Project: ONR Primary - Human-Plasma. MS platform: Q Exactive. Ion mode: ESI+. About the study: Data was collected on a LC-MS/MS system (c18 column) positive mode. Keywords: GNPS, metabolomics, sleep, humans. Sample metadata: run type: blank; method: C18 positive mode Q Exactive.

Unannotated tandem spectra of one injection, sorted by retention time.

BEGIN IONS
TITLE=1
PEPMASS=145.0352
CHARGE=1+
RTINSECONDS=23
72.9374 7
84.9597 36
86.0963 8
90.9475 5
97.0074 10
102.9703 10
113.9636 8
120.9807 4
121.9659 5
122.0191 100
130.9816 8
131.9739 8
END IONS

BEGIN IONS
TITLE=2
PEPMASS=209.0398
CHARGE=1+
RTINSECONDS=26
61.0167 6
79.0107 6
84.9598 74
102.9703 10
123.1163 6
143.9963 13
149.0605 8
174.0901 7
192.1015 7
209.0396 100
END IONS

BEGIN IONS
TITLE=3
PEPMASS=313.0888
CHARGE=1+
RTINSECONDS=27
109.9422 6
192.9105 8
266.9108 12
313.0884 100
END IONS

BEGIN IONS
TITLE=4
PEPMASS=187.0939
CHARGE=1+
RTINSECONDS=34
71.0432 3
83.0854 4
88.0216 26
129.8589 3
187.0941 100
END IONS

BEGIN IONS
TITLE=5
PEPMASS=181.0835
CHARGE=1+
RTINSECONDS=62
56.9652 42
58.9257 7
97.9911 9
111.9986 9
116.0018 12
116.9723 100
139.9811 10
139.9885 16
140.9515 14
147.0887 7
181.0837 12
END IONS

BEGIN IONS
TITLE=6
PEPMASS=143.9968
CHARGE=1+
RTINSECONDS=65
78.9973 5
84.9597 100
97.0076 23
102.0131 4
102.9702 26
120.0235 62
120.9807 11
121.9660 3
122.0191 52
END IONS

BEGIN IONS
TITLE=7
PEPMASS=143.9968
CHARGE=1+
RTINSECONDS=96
56.9652 3
78.9970 5
84.9597 100
97.0076 27
102.0130 4
102.9702 28
120.0235 63
120.9807 13
122.0191 55
END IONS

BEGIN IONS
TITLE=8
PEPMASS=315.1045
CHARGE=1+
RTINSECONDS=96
159.0652 6
216.1225 21
303.0843 4
315.1038 100
END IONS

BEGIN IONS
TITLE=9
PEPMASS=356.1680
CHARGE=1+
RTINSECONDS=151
95.9845 2
170.1685 2
356.1691 100
END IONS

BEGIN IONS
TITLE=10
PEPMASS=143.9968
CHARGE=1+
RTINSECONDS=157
56.9652 2
60.9581 6
78.9972 6
79.0181 13
84.9597 100
88.0231 9
97.0075 42
98.0962 3
102.0131 7
102.9703 27
120.0235 96
120.9807 10
121.9658 7
122.0191 99
END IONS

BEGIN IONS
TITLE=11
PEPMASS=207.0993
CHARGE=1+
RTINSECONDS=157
84.9597 100
93.0650 3
102.9702 25
120.9816 4
125.9863 12
143.9967 33
149.0592 4
180.1873 3
207.0991 33
END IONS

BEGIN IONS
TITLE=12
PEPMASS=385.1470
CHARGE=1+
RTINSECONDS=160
52.0636 2
53.0041 3
70.1021 2
220.1327 23
385.1472 100
END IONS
